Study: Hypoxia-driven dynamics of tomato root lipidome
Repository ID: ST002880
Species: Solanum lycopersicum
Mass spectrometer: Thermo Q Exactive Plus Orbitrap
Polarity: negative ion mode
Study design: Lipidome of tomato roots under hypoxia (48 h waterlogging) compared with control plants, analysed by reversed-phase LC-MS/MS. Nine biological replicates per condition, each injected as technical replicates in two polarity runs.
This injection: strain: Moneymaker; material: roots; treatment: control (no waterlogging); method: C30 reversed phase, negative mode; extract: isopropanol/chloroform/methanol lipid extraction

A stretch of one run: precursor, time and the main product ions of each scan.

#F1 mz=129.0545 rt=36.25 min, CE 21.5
61.9868 , 37.3
85.0279 , 100.0
101.0229 , 26.0
129.0544 , 32.7

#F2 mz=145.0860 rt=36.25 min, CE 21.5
83.0487 , 45.5
99.0801 , 25.4
100.9323 , 35.1
101.0592 , 59.4
101.9323 , 6.7
108.1110 , 5.4
115.9194 , 100.0
116.9194 , 9.5
145.0860 , 36.1

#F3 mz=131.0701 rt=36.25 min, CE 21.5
77.0614 , 12.0
85.0641 , 40.9
87.0436 , 100.0
113.0227 , 13.6
113.9248 , 23.4
131.0700 , 80.4

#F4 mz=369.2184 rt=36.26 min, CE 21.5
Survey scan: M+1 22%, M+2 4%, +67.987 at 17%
112.9841 , 6.8
232.9855 , 21.8
233.1658 , 76.4
295.1816 , 100.0

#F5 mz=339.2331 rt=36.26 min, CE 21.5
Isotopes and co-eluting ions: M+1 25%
163.1114 , 3.4
339.2330 , 100.0

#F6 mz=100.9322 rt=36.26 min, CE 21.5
68.9881 , 2.7
100.9322 , 100.0

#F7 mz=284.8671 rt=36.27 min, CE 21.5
70.0413 , 2.1
112.9845 , 10.9
117.0568 , 2.2
158.8895 , 10.2
161.1791 , 2.2
252.8770 , 100.0
284.8659 , 2.9

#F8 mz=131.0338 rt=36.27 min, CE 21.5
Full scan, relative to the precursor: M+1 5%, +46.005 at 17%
52.9217 , 10.8
59.0123 , 14.1
85.0644 , 40.7
87.0436 , 100.0
113.9251 , 13.3
131.0337 , 22.3

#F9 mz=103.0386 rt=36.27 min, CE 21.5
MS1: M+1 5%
53.9863 , 4.4
57.0331 , 100.0
59.0124 , 5.2
59.0487 , 19.1
103.0387 , 24.3

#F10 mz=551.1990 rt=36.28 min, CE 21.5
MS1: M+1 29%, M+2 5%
68.9942 , 10.5
112.9842 , 100.0

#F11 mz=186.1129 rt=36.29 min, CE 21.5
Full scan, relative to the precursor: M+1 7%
59.0125 , 1.9
109.1502 , 1.5
125.0959 , 54.4
142.0938 , 1.8
142.8970 , 14.5
158.8920 , 21.9
186.1127 , 100.0

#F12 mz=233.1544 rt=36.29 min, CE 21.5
71.1047 , 5.7
112.9840 , 8.4
138.9988 , 19.0
157.8840 , 7.8
158.8913 , 4.9
159.8929 , 9.0
188.9423 , 6.3
200.9394 , 27.6
201.9402 , 26.0
233.1527 , 100.0
